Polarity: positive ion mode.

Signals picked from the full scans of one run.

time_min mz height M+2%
14.16 448.267 6.0e1 -
14.18 184.995 6.8e1 -
14.20 447.264 2.1e2 -
14.20 143.965 5.5e1 -
14.22 270.105 4.8e1 -
14.25 448.268 5.4e1 -
14.26 539.202 6.7e1 -
14.30 143.966 5.7e1 -
14.31 505.266 4.8e1 -
14.32 311.268 6.8e1 -
14.34 541.204 4.5e1 -
14.35 448.273 5.1e1 -
14.38 313.286 6.8e1 -
14.40 143.969 6.4e1 -
14.42 141.987 4.5e1 -
14.43 539.206 5.2e1 -
14.43 243.896 4.8e1 -
14.54 243.897 6.5e1 -
14.55 466.278 4.8e1 -
14.56 311.266 5.0e1 -
14.58 311.273 5.6e1 -
14.61 313.290 6.0e1 -
14.61 141.001 4.5e1 -
14.64 141.987 4.8e1 -
14.65 637.320 1.6e2 -
14.71 539.199 5.1e1 -
14.73 313.285 5.3e1 -
14.75 243.897 6.8e1 -
14.76 139.995 8.4e1 -
14.82 182.969 4.8e1 -
14.93 313.279 4.6e1 -
14.94 141.002 6.5e1 -
14.97 243.894 1.0e2 -
14.97 145.960 4.6e1 -
15.00 182.969 6.3e1 -
15.03 144.990 4.6e1 -
15.04 245.893 5.6e1 -
15.05 284.920 5.0e1 -
15.06 115.972 4.6e1 -
15.07 143.967 1.1e2 -
15.09 140.999 8.0e1 -
15.09 223.998 5.4e1 -
15.12 184.993 1.1e2 -
15.14 100.513 2.2e2 -
15.14 111.526 1.4e2 -
15.15 145.963 4.9e1 -
15.15 115.970 6.1e1 -
15.16 186.991 4.9e1 -
15.17 112.020 4.1e2 -
15.17 113.021 8.4e1 -
15.17 144.990 5.9e1 -
15.18 139.994 1.9e2 -
15.18 141.989 8.8e1 -
15.19 111.020 7.8e2 -
15.19 144.988 6.0e1 -
15.20 223.995 5.6e1 -
15.21 100.017 6.2e1 -
15.21 284.924 4.9e1 -
15.21 522.515 4.8e1 -
15.24 112.523 8.9e1 -
15.25 182.971 8.3e1 -
15.26 101.077 5.3e1 -
15.26 538.554 4.5e1 -
15.31 245.888 4.5e1 -
15.34 224.002 5.3e1 -
15.35 145.965 4.5e1 -
15.38 141.001 7.2e1 -
15.39 101.075 7.0e1 -
15.39 186.990 5.2e1 -
15.41 576.565 4.6e1 -
15.42 144.989 6.0e1 -
15.43 141.990 7.9e1 -
15.43 223.999 5.8e1 -
15.47 112.523 7.2e1 -
15.48 562.551 4.7e1 -
15.51 540.562 4.5e1 -
15.53 578.580 5.1e1 -
15.55 552.560 5.7e1 -
15.56 243.894 7.1e1 -
15.57 550.550 5.5e1 -
15.59 184.996 9.4e1 -
15.59 406.337 7.1e1 -
15.59 580.590 4.6e1 -
15.60 111.527 8.1e1 -
15.61 536.532 5.5e1 -
15.62 590.579 5.4e1 -
15.63 143.967 7.7e1 -
15.64 554.568 5.0e1 -
15.65 552.566 6.9e1 -
15.65 594.602 5.4e1 -
15.66 338.353 1.9e2 -
15.67 406.340 8.8e1 -
15.67 384.355 7.4e1 -
15.67 144.989 6.6e1 -
15.67 182.970 6.3e1 -
15.67 576.561 5.7e1 -
15.67 606.615 5.1e1 -
15.71 758.490 6.0e1 -
15.72 763.449 6.0e1 -
15.72 636.657 4.7e1 -
